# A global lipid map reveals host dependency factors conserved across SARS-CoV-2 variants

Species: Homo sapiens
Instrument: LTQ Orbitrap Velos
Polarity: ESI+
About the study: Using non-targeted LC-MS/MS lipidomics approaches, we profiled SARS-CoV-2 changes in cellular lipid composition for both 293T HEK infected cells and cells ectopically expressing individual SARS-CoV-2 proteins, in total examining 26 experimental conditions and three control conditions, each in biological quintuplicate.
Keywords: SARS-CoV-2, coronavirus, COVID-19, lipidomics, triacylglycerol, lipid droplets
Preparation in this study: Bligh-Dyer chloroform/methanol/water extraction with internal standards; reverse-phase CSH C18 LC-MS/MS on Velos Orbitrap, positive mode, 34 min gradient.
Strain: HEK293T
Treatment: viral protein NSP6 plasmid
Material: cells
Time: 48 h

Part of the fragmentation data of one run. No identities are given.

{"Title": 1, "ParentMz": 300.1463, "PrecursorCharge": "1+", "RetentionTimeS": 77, "mzs": [109.0499, 170.1797, 190.1523, 210.2526, 224.2496, 228.2312, 255.0897, 268.3270, 282.2283, 283.2491], "intensities": [19, 10, 12, 5, 9, 12, 11, 14, 28, 100]}

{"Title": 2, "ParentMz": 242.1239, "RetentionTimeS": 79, "mzs": [207.1526, 224.1399, 225.2069], "intensities": [6, 83, 100]}

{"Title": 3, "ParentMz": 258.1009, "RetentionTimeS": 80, "mzs": [112.8635, 112.9958, 113.9370, 222.2393, 258.0976], "intensities": [2, 2, 2, 2, 100]}

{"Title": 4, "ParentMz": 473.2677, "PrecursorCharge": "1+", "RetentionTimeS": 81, "mzs": [271.1311, 317.9249, 356.9381, 367.4061, 375.2987, 391.1545, 392.3416, 412.7202, 414.1249, 454.8881], "intensities": [78, 34, 22, 21, 95, 34, 22, 100, 52, 43]}

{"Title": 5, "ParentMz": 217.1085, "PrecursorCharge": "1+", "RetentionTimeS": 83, "mzs": [85.0477, 89.0034, 111.0605, 119.1400, 129.0417, 155.0316, 157.2053, 173.0070, 176.1157, 199.1797], "intensities": [6, 6, 7, 10, 18, 99, 7, 100, 14, 42]}

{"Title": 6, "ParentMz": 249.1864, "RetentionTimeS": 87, "mzs": [118.1278, 133.0298, 161.1424, 176.0802, 191.1299, 193.1981], "intensities": [26, 11, 58, 100, 19, 26]}

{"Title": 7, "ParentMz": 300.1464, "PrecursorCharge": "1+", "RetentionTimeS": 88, "mzs": [129.0865, 157.1823, 179.1861, 215.0900, 226.2790, 241.0857, 243.2384, 264.2627, 268.1979, 283.3467], "intensities": [10, 15, 10, 30, 30, 5, 48, 11, 42, 100]}

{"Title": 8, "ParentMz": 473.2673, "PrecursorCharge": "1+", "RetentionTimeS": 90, "mzs": [151.9486, 191.1520, 249.1799, 290.2788, 327.1495, 383.0587, 391.0000, 405.0679, 440.5025, 450.1009], "intensities": [49, 46, 19, 46, 22, 26, 100, 21, 27, 40]}

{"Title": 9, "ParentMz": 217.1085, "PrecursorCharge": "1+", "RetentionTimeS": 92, "mzs": [85.0474, 111.1513, 125.0349, 129.0352, 155.1226, 157.9833, 159.0285, 173.1394, 199.1364], "intensities": [16, 9, 13, 8, 100, 4, 4, 88, 71]}

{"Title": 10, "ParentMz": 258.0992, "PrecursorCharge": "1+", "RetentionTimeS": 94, "mzs": [97.1072, 160.0517, 224.1967, 249.7535, 258.0971], "intensities": [2, 2, 2, 2, 100]}

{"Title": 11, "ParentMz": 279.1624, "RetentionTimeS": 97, "mzs": [135.0514, 149.1393, 161.0632, 187.2051, 205.0977, 209.0668, 221.1490, 223.2072, 251.1710, 261.2332], "intensities": [12, 23, 24, 19, 100, 16, 28, 14, 13, 100]}

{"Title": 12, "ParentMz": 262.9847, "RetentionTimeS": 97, "mzs": [71.0161, 105.0805, 121.0837, 132.1358, 133.0221, 149.1832, 152.0867, 201.1556, 205.1203, 245.1643], "intensities": [11, 100, 7, 6, 20, 6, 26, 21, 29, 34]}

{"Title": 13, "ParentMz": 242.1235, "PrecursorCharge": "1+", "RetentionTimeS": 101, "mzs": [83.0760, 84.0948, 142.0893, 155.0360, 199.9741, 224.2691, 225.2072], "intensities": [7, 14, 11, 11, 27, 38, 100]}

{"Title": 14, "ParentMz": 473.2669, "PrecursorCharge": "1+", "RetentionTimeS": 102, "mzs": [242.0710, 329.1388, 337.2053, 357.0204, 371.3130, 385.3591, 389.1101, 390.9557, 415.2563, 455.4990], "intensities": [27, 27, 29, 34, 24, 36, 49, 81, 100, 55]}

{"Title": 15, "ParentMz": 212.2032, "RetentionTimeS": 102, "mzs": [140.1282, 153.1847, 179.1782, 195.2252], "intensities": [11, 38, 33, 100]}

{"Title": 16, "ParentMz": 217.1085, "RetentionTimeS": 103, "mzs": [129.1178, 130.1049, 147.1237, 155.1432, 158.1625, 173.1969, 199.2202], "intensities": [16, 4, 12, 59, 13, 97, 100]}

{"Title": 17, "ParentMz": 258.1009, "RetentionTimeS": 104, "mzs": [183.8301, 226.1773, 258.0974], "intensities": [2, 2, 100]}

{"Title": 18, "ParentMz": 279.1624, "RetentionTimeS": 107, "mzs": [97.0361, 137.1387, 149.1565, 167.0365, 177.2175, 205.0315, 221.1199, 223.0965, 243.2135, 261.2699], "intensities": [21, 21, 58, 35, 18, 91, 29, 23, 37, 100]}

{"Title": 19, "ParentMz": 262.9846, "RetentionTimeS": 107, "mzs": [104.9927], "intensities": [100]}

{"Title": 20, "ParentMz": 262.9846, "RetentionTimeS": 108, "mzs": [105.0390, 181.0365, 202.1930], "intensities": [100, 37, 13]}

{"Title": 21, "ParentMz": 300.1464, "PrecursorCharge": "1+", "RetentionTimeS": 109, "mzs": [86.1205, 122.0273, 191.1718, 199.0336, 240.1320, 241.0910, 264.2452, 268.2886, 282.3253, 283.2820], "intensities": [17, 16, 29, 33, 39, 14, 17, 19, 69, 100]}

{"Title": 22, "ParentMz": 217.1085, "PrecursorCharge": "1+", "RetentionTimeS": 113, "mzs": [119.0860, 123.0842, 129.1374, 155.0912, 158.1118, 173.1317, 176.1191, 199.1750, 200.0584], "intensities": [7, 8, 6, 79, 12, 100, 6, 66, 5]}

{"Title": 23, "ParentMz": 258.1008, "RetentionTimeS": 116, "mzs": [100.0225, 115.8556, 138.9205, 196.8238, 237.8406, 258.0976], "intensities": [2, 2, 2, 2, 2, 100]}

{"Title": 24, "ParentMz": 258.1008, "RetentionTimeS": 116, "mzs": [58.0277, 85.0876, 142.1724, 157.0846, 194.0179, 212.2299, 226.1715, 240.2829], "intensities": [45, 15, 43, 27, 17, 7, 8, 100]}

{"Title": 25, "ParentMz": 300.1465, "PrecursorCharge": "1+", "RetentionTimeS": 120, "mzs": [148.0668, 179.1556, 180.1302, 225.2315, 240.2294, 241.1527, 268.3372, 273.1313, 281.2737, 283.3405], "intensities": [62, 50, 16, 13, 92, 31, 65, 26, 42, 100]}

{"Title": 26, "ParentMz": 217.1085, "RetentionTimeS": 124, "mzs": [155.1292, 156.9611, 158.1310, 173.0939, 199.1335], "intensities": [70, 4, 33, 100, 54]}

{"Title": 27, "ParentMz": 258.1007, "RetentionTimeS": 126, "mzs": [176.9080, 213.2439, 258.0971], "intensities": [2, 2, 100]}

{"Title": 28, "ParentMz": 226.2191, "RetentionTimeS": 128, "mzs": [136.1194, 155.1267, 190.2361, 192.2169, 193.2268], "intensities": [76, 33, 26, 70, 100]}

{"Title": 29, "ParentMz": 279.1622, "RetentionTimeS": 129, "mzs": [95.0139, 139.0856, 149.0313, 155.1865, 178.0310, 195.2509, 205.1414, 237.0762, 243.1823, 261.0638], "intensities": [11, 36, 65, 13, 13, 23, 62, 38, 12, 100]}

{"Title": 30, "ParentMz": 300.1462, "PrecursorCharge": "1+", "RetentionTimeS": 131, "mzs": [96.9889, 109.1082, 181.1899, 200.0200, 227.1701, 240.9994, 258.9049, 269.0932, 270.2005, 283.2680], "intensities": [18, 8, 8, 9, 9, 22, 9, 35, 11, 100]}

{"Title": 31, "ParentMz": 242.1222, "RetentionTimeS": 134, "mzs": [182.1768, 185.2180, 207.2431, 224.3939, 225.3040], "intensities": [5, 6, 19, 100, 62]}

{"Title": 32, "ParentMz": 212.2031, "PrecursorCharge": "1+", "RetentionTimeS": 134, "mzs": [86.1194, 136.1544, 152.0978, 179.1976, 180.1413, 194.1945], "intensities": [41, 48, 100, 90, 15, 73]}

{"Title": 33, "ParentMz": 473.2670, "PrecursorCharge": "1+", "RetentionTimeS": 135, "mzs": [355.2249, 357.2117, 379.8138, 415.2794, 421.9284, 437.3553, 455.3362, 456.4423, 458.7044, 464.7868], "intensities": [17, 24, 13, 25, 11, 32, 100, 39, 11, 28]}

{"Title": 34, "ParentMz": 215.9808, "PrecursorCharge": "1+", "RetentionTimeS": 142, "mzs": [113.1011, 154.0932, 155.1013, 170.0950, 180.9904, 198.0605, 199.2003], "intensities": [9, 8, 5, 18, 32, 100, 16]}

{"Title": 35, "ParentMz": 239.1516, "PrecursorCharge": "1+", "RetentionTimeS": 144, "mzs": [96.0952, 102.1180, 113.9257, 133.0867, 135.0763, 151.0968, 177.1134, 195.1240], "intensities": [4, 5, 5, 100, 5, 7, 9, 12]}

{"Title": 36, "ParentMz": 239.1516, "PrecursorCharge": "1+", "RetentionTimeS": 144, "mzs": [89.0059, 133.0644, 151.1263, 177.0387, 195.1010, 203.1501, 221.1359], "intensities": [41, 100, 11, 25, 9, 6, 21]}

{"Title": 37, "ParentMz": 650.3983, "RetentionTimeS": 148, "mzs": [589.3671, 592.3401, 611.0653, 619.9248, 624.2415, 632.7448, 633.5150], "intensities": [5, 4, 5, 6, 10, 17, 100]}

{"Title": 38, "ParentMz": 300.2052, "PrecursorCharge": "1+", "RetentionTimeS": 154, "mzs": [184.1430, 225.1870, 268.2090, 282.3326, 283.1847], "intensities": [5, 4, 11, 22, 100]}

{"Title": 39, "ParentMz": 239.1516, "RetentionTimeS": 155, "mzs": [89.0785, 133.0803, 151.1752, 169.2108, 177.1026, 195.2502, 203.1867, 221.1546, 222.1742], "intensities": [22, 100, 7, 5, 21, 4, 7, 34, 4]}

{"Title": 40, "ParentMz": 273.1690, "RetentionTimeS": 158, "mzs": [72.0529, 128.0915, 195.1890, 213.2271, 215.0817, 224.0492, 246.0440, 256.2622], "intensities": [14, 27, 44, 12, 23, 22, 16, 100]}

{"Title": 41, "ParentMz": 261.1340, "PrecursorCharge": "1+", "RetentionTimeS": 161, "mzs": [144.1529, 158.1373, 163.0573, 197.1532, 200.2470, 213.1815, 225.2500, 241.8289, 243.2734, 244.1253], "intensities": [22, 35, 44, 43, 100, 22, 15, 19, 64, 38]}

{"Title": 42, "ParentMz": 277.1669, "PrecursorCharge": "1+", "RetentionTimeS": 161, "mzs": [112.0801, 118.1477, 157.1636, 189.1971, 203.1519, 217.2158, 221.1814, 230.8241, 259.2867, 260.2448], "intensities": [19, 16, 41, 22, 100, 20, 54, 36, 76, 20]}

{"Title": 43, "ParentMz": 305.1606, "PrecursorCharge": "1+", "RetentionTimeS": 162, "mzs": [161.1503, 210.1486, 223.0014, 235.2702, 243.2090, 263.3042, 266.2513, 269.3117, 287.2329, 288.1765], "intensities": [37, 9, 21, 18, 13, 15, 16, 12, 100, 13]}

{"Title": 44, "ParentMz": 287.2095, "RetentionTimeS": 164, "mzs": [155.1560, 177.1196, 179.0025, 199.1943, 205.0180, 213.2179, 226.1855, 255.2640, 269.0660, 270.2101], "intensities": [19, 16, 27, 13, 37, 17, 91, 100, 82, 15]}

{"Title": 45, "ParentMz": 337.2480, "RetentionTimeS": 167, "mzs": [186.9971, 276.1948, 337.2476], "intensities": [5, 100, 20]}

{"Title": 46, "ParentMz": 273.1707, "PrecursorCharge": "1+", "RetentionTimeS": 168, "mzs": [117.0828, 126.0593, 163.1758, 195.1141, 205.0345, 231.2537, 237.2597, 255.2007], "intensities": [7, 26, 6, 24, 16, 57, 18, 100]}

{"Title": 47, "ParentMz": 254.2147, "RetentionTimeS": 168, "mzs": [98.0716, 100.0200, 104.9928, 140.0845, 164.9897, 165.9736, 175.0040, 254.2125], "intensities": [2, 2, 12, 2, 2, 2, 2, 100]}

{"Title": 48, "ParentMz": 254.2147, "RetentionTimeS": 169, "mzs": [84.0164, 123.0954, 136.1285, 154.1710, 187.0839, 194.1310, 195.1817, 212.0827, 236.2825, 237.2878], "intensities": [29, 24, 23, 17, 100, 37, 56, 11, 41, 13]}

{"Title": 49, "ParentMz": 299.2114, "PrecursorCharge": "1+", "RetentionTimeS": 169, "mzs": [150.9288, 155.1186, 198.1611, 242.8656, 248.0039, 299.2093], "intensities": [3, 19, 27, 3, 3, 100]}

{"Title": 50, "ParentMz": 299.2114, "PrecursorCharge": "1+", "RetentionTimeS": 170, "mzs": [198.2079, 199.1759, 225.1341, 238.2228, 254.9039, 263.1706, 267.2088, 281.2772, 282.1515, 283.1424], "intensities": [100, 16, 27, 37, 25, 20, 33, 95, 29, 17]}

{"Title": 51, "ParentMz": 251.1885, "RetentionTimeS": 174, "mzs": [59.0516, 117.0958, 128.9697, 135.1537, 162.1756, 175.1025, 178.1985, 205.2348, 215.1209, 233.1574], "intensities": [24, 79, 17, 12, 10, 100, 6, 8, 11, 78]}

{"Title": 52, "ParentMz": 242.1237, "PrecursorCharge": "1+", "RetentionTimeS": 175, "mzs": [116.0492, 142.1374, 170.1946, 172.1821, 179.0872, 196.0771, 200.1824, 207.8572, 224.2789, 225.2263], "intensities": [18, 14, 11, 16, 9, 26, 41, 30, 100, 53]}

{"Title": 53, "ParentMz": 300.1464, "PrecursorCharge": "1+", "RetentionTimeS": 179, "mzs": [88.0332, 95.0934, 127.1366, 155.2033, 173.1483, 175.2207, 203.2018, 267.3018, 268.2778, 283.3531], "intensities": [5, 12, 10, 12, 7, 12, 5, 10, 8, 100]}

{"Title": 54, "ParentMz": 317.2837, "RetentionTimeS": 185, "mzs": [256.2287, 271.2080, 317.2819], "intensities": [100, 6, 42]}

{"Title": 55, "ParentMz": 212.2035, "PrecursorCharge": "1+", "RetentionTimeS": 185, "mzs": [127.1378, 130.0651, 136.1222, 139.9277, 141.1736, 153.1659, 154.1435, 166.1258, 194.1749, 195.1773], "intensities": [26, 86, 100, 43, 33, 51, 38, 33, 27, 64]}

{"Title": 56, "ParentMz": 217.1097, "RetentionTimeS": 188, "mzs": [97.1022, 142.0970, 155.1427, 156.1952, 158.0905, 161.1796, 173.1275, 185.0784, 199.2102], "intensities": [6, 27, 30, 6, 9, 6, 42, 5, 100]}

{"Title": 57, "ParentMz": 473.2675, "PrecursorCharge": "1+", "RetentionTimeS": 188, "mzs": [185.0244, 283.2827, 295.3648, 413.3656, 415.5110, 438.3026, 455.3734, 456.3076, 457.1352, 464.2762], "intensities": [24, 30, 40, 34, 19, 19, 100, 100, 38, 49]}

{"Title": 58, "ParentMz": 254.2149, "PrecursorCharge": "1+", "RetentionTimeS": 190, "mzs": [166.1814, 192.2102, 220.1519, 222.1102], "intensities": [56, 65, 100, 85]}

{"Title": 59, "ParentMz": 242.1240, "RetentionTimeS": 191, "mzs": [109.1324, 142.0146, 156.1487, 183.2139, 206.2101, 207.2587, 209.1442, 224.2303], "intensities": [51, 5, 7, 47, 29, 29, 28, 100]}

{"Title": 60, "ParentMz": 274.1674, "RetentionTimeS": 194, "mzs": [57.0802, 196.0951, 200.1282, 206.1811, 212.1433, 230.1806, 239.1082, 245.9963, 256.2907, 257.1407], "intensities": [11, 11, 14, 9, 47, 20, 19, 11, 100, 76]}

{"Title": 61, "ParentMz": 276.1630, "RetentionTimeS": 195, "mzs": [74.0558, 116.0740, 171.1478, 172.1103, 178.1286, 218.2755, 241.0173], "intensities": [32, 5, 64, 31, 13, 100, 25]}

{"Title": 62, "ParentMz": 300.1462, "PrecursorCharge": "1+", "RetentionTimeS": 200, "mzs": [81.1157, 226.2636, 240.1932, 243.1317, 253.2941, 254.2309, 255.2091, 270.1376, 282.2594, 283.2461], "intensities": [16, 14, 12, 17, 20, 74, 24, 15, 47, 100]}

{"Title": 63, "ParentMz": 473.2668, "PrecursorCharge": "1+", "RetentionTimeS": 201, "mzs": [129.0354, 211.1826, 237.2376, 391.1281, 399.0873, 412.8499, 427.4224, 455.3159, 456.3483, 463.8573], "intensities": [18, 7, 9, 19, 10, 9, 19, 61, 100, 17]}

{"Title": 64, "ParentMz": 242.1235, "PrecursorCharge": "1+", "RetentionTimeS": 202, "mzs": [71.9900, 148.8300, 153.1627, 156.1815, 182.2262, 206.2509, 210.1975, 214.1755, 224.2147, 225.1401], "intensities": [8, 11, 8, 11, 12, 16, 10, 14, 52, 100]}

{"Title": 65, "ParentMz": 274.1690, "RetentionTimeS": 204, "mzs": [166.9992, 169.1910, 172.1776, 196.1427, 200.1703, 240.3034, 242.1911, 243.1599, 256.1996, 257.1959], "intensities": [79, 33, 100, 63, 26, 27, 49, 37, 94, 84]}

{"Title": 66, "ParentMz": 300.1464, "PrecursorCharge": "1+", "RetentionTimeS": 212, "mzs": [143.9929, 228.2387, 238.2402, 241.2690, 254.2928, 265.1971, 268.3048, 273.9319, 281.2028, 283.1125], "intensities": [18, 12, 15, 23, 100, 31, 16, 19, 13, 41]}

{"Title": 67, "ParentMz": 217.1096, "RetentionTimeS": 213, "mzs": [111.1166, 125.0751, 129.0184, 143.1466, 170.9421, 173.1312, 199.1737], "intensities": [5, 6, 8, 12, 5, 66, 100]}

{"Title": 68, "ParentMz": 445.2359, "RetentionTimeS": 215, "mzs": [241.1380, 273.2687, 303.1240, 341.1916, 363.1159, 384.3848, 385.2183, 428.3713, 429.1955, 436.9341], "intensities": [10, 6, 13, 17, 18, 10, 6, 32, 100, 17]}

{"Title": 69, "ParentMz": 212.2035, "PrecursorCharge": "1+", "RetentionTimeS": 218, "mzs": [57.9920, 124.1306, 136.1681, 141.1512, 165.8577, 170.0693, 178.2037, 179.0269, 194.1504], "intensities": [8, 5, 29, 12, 33, 59, 11, 32, 100]}

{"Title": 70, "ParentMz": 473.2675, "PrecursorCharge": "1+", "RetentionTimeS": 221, "mzs": [137.0806, 139.1002, 179.1736, 357.2452, 391.1025, 405.0966, 415.3303, 429.1055, 455.2238, 456.4398], "intensities": [19, 17, 16, 70, 71, 48, 47, 44, 28, 100]}

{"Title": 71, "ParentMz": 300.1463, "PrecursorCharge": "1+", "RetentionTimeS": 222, "mzs": [144.1913, 181.0947, 188.2086, 199.0818, 212.2277, 239.2994, 243.3051, 256.9471, 258.2516, 283.2962], "intensities": [31, 20, 18, 23, 18, 16, 35, 24, 31, 100]}

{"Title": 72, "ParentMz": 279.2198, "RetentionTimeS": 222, "mzs": [89.0372, 129.1294, 133.0608, 173.1216, 177.1350, 191.1637, 195.1388, 205.0997, 217.2368, 235.2917], "intensities": [36, 4, 26, 38, 24, 4, 100, 6, 9, 6]}

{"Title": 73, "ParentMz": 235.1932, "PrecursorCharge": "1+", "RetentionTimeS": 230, "mzs": [106.9571, 128.9542, 129.1069, 145.0696, 151.0976, 161.0580], "intensities": [15, 100, 13, 15, 15, 13]}

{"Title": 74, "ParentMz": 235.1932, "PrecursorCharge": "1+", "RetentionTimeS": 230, "mzs": [89.1247, 133.1231, 151.1699, 177.0491, 191.2375, 217.1842], "intensities": [39, 22, 100, 6, 13, 26]}

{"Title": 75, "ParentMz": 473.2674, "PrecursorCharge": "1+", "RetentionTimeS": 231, "mzs": [203.1759, 240.9262, 357.3114, 380.8850, 385.1249, 391.0635, 397.4193, 415.3526, 429.3528, 456.5182], "intensities": [18, 23, 18, 30, 29, 48, 17, 100, 18, 67]}

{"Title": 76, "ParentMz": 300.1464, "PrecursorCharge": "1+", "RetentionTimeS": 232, "mzs": [83.0424, 179.1168, 193.1844, 223.1427, 226.2222, 264.1470, 265.3348, 281.3432, 282.3067, 283.2255], "intensities": [20, 32, 27, 13, 17, 24, 15, 17, 100, 63]}

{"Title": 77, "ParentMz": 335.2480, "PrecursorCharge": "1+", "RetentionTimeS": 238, "mzs": [238.2181, 274.1950, 335.2487], "intensities": [77, 100, 27]}

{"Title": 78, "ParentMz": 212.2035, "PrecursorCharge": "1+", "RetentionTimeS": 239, "mzs": [100.0529, 136.1016, 138.1300, 148.9002, 152.2012, 156.0619], "intensities": [37, 100, 16, 19, 34, 5]}

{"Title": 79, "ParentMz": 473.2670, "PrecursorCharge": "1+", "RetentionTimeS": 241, "mzs": [315.1188, 387.8332, 389.0186, 391.0267, 415.1878, 427.3092, 428.9482, 437.2654, 455.2216, 456.2787], "intensities": [18, 19, 23, 58, 100, 32, 21, 35, 32, 21]}

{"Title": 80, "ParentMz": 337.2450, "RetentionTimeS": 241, "mzs": [238.2178, 276.1917, 299.2722, 337.2448], "intensities": [55, 100, 6, 61]}

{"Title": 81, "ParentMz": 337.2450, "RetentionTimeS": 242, "mzs": [276.1759, 299.2737, 319.3394], "intensities": [100, 14, 5]}

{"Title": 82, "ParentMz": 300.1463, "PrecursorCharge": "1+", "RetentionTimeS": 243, "mzs": [95.8680, 150.8444, 239.2211, 282.2810, 285.0965, 300.1460], "intensities": [1, 1, 2, 1, 1, 100]}

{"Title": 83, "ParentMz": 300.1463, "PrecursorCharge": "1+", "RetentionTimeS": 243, "mzs": [169.0955, 217.2309, 238.2518, 264.3079, 268.1236, 269.3251, 271.1738, 281.2318, 282.2089, 283.2238], "intensities": [6, 6, 63, 18, 19, 7, 9, 11, 100, 43]}

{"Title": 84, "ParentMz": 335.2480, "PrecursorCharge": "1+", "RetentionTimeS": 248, "mzs": [238.2179, 274.1948, 299.2716, 335.2482], "intensities": [100, 92, 10, 21]}

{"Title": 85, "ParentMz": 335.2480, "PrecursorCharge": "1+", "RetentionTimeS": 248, "mzs": [238.2391, 274.2252, 299.2852, 317.2548], "intensities": [10, 100, 23, 5]}

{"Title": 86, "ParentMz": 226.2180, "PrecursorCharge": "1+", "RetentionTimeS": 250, "mzs": [86.1188, 91.0938, 127.0826, 167.1989, 168.2113, 170.1676, 194.0719, 208.1620, 209.1468, 210.0860], "intensities": [49, 5, 18, 22, 6, 11, 18, 100, 22, 6]}

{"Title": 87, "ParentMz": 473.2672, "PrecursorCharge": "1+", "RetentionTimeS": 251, "mzs": [261.1539, 283.1150, 285.1080, 357.3000, 375.0142, 390.3923, 412.3387, 415.2389, 455.3095, 456.4664], "intensities": [52, 69, 47, 56, 57, 49, 49, 100, 94, 91]}

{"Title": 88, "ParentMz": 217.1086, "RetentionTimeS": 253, "mzs": [128.9999, 143.1078, 155.1356, 176.0078, 199.1650, 199.9839], "intensities": [9, 6, 100, 5, 68, 8]}

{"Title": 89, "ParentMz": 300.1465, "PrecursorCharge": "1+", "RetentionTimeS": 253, "mzs": [161.1581, 215.1773, 260.2706, 300.1459], "intensities": [1, 1, 2, 100]}

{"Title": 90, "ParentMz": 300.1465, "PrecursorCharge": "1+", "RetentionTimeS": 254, "mzs": [106.1433, 210.9182, 225.2054, 238.2527, 240.1246, 262.2716, 269.2904, 282.2763, 283.1727, 283.7967], "intensities": [5, 12, 16, 100, 18, 7, 17, 48, 59, 6]}

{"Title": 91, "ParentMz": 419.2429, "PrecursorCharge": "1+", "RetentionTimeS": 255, "mzs": [127.1296, 149.1303, 165.1944, 265.2298, 275.2012, 278.3292, 289.1291, 293.2141, 339.4206, 401.3216], "intensities": [56, 30, 18, 28, 100, 25, 26, 60, 27, 72]}

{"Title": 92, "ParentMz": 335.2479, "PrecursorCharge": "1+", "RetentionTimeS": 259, "mzs": [238.2177, 274.1946, 299.2714, 335.2480], "intensities": [72, 100, 9, 20]}

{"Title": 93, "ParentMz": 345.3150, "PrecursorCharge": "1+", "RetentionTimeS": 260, "mzs": [119.0788, 284.2321, 327.2862], "intensities": [13, 100, 40]}

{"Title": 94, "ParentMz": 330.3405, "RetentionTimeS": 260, "mzs": [100.0230, 120.9669, 136.1737, 225.0034, 225.1009, 265.1543, 281.8510, 306.8480, 308.9781, 330.3385], "intensities": [1, 1, 1, 1, 1, 1, 1, 1, 1, 100]}

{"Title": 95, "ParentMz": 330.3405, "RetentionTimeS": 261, "mzs": [77.0513, 100.0426, 174.9240, 248.1422, 254.2164, 255.1182, 285.2288, 288.1548, 295.2678, 313.2713], "intensities": [38, 35, 49, 90, 78, 62, 59, 49, 100, 59]}

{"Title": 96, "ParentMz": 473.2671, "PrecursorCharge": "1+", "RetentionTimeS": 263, "mzs": [263.1913, 275.1856, 301.1501, 391.4202, 392.2942, 411.8873, 413.0588, 415.1882, 456.4085, 464.8003], "intensities": [22, 24, 31, 30, 20, 24, 53, 35, 100, 41]}

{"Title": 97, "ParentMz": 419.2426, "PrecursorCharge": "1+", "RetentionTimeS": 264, "mzs": [95.0808, 127.0500, 275.0479, 293.1451, 337.2281, 361.2460, 365.3178, 391.4533, 401.3758, 402.3753], "intensities": [39, 79, 58, 100, 64, 78, 50, 45, 74, 97]}

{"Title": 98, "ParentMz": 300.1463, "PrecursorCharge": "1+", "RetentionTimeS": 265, "mzs": [145.1854, 146.1380, 211.2049, 217.1082, 231.2696, 238.2504, 242.0760, 254.3118, 282.2620, 283.2856], "intensities": [6, 9, 42, 7, 8, 100, 12, 21, 41, 75]}

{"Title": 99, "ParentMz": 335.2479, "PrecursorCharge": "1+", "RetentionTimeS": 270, "mzs": [238.2178, 274.1949, 299.2696, 335.2478], "intensities": [36, 100, 5, 15]}

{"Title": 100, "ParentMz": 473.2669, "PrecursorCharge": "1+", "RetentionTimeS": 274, "mzs": [295.2898, 345.1296, 355.0540, 357.2972, 371.2876, 391.0805, 404.9476, 415.1705, 455.2436, 456.4295], "intensities": [29, 23, 33, 35, 26, 23, 24, 63, 30, 100]}

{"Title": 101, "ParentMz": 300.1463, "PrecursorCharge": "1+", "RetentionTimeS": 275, "mzs": [106.0655, 134.1795, 203.2109, 204.8726, 238.2177, 239.2220, 239.2492, 246.9834, 282.2436, 300.1461], "intensities": [1, 1, 1, 1, 1, 2, 6, 1, 1, 100]}

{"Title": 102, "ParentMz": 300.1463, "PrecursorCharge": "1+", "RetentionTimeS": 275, "mzs": [106.0913, 191.0837, 225.2495, 240.1017, 254.2458, 255.2147, 259.0800, 264.1109, 283.2920], "intensities": [9, 9, 25, 19, 10, 11, 15, 11, 100]}

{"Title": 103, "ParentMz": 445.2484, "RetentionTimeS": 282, "mzs": [310.2765, 363.0408, 385.1082, 386.2203, 387.2862, 426.9886, 427.9748, 429.0657, 429.9571, 437.0402], "intensities": [6, 33, 11, 7, 14, 8, 24, 100, 8, 20]}

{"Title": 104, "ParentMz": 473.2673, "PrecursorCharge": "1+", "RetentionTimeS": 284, "mzs": [240.9585, 285.2493, 357.1507, 380.2706, 397.6784, 400.9706, 427.3147, 441.1147, 455.2913, 456.3454], "intensities": [41, 37, 74, 40, 31, 34, 56, 34, 100, 32]}

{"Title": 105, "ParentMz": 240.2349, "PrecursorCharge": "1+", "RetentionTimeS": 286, "mzs": [71.9756, 113.9111, 134.1471, 138.1333, 155.0907, 180.2305, 181.0323, 207.1841, 212.1396, 221.7735], "intensities": [15, 13, 47, 24, 35, 17, 10, 12, 13, 100]}

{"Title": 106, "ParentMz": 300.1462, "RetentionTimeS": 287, "mzs": [169.9222, 239.2210, 300.1462], "intensities": [1, 1, 100]}

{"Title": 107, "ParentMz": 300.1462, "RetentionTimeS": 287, "mzs": [67.0019, 90.1122, 102.1160, 225.2342, 238.2802, 239.2353, 254.2307, 281.3531, 282.3140, 283.3279], "intensities": [16, 25, 18, 17, 91, 56, 15, 22, 100, 75]}

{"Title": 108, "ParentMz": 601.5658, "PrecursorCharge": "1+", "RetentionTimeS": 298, "mzs": [206.0980, 240.1988, 301.2807, 313.3295, 427.3340, 461.1702, 509.2950, 519.0000, 583.5217, 584.5454], "intensities": [7, 17, 100, 8, 6, 9, 6, 20, 18, 28]}

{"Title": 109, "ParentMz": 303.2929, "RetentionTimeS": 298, "mzs": [220.9713, 240.2333, 241.2369, 242.2399, 303.2918], "intensities": [4, 17, 28, 100, 42]}

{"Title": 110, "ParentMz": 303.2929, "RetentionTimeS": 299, "mzs": [240.3168, 241.2829, 242.2653], "intensities": [22, 76, 100]}

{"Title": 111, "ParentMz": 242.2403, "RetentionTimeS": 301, "mzs": [123.1172, 142.1304, 147.1660, 182.0304, 224.2757, 225.2117], "intensities": [4, 8, 8, 18, 100, 36]}

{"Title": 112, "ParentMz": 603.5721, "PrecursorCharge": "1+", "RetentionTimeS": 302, "mzs": [223.1637, 247.1752, 302.3142, 510.7233, 521.2252, 524.9493, 537.8074, 544.5073, 545.1583, 585.5778], "intensities": [31, 41, 62, 58, 45, 100, 34, 68, 55, 52]}

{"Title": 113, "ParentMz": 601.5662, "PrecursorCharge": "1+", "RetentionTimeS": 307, "mzs": [240.2599, 271.0930, 301.1940, 343.8021, 507.3192, 516.4351, 519.4211, 541.2931, 542.3248, 584.5628], "intensities": [8, 8, 100, 9, 8, 8, 28, 11, 10, 8]}

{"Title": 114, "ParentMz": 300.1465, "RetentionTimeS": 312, "mzs": [90.0554, 134.0078, 164.1415, 204.0977, 224.7593, 276.1623, 282.2444, 300.1465], "intensities": [6, 1, 1, 1, 1, 1, 4, 100]}

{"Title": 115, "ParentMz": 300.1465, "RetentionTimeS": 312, "mzs": [90.0808, 268.2232, 281.2030, 282.2754, 283.2828], "intensities": [15, 9, 6, 100, 14]}

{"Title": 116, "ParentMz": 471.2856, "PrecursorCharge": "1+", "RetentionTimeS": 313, "mzs": [333.2091, 342.1866, 377.9880, 384.3112, 389.1641, 392.6948, 410.4156, 453.0029, 454.3355, 462.7928], "intensities": [40, 20, 52, 26, 18, 19, 18, 28, 100, 33]}

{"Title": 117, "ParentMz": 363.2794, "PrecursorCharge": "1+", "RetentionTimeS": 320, "mzs": [266.2492, 302.2262, 327.3033, 363.2783], "intensities": [99, 100, 5, 20]}

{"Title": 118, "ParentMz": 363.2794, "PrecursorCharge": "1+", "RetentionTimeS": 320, "mzs": [266.2878, 302.2431], "intensities": [16, 100]}
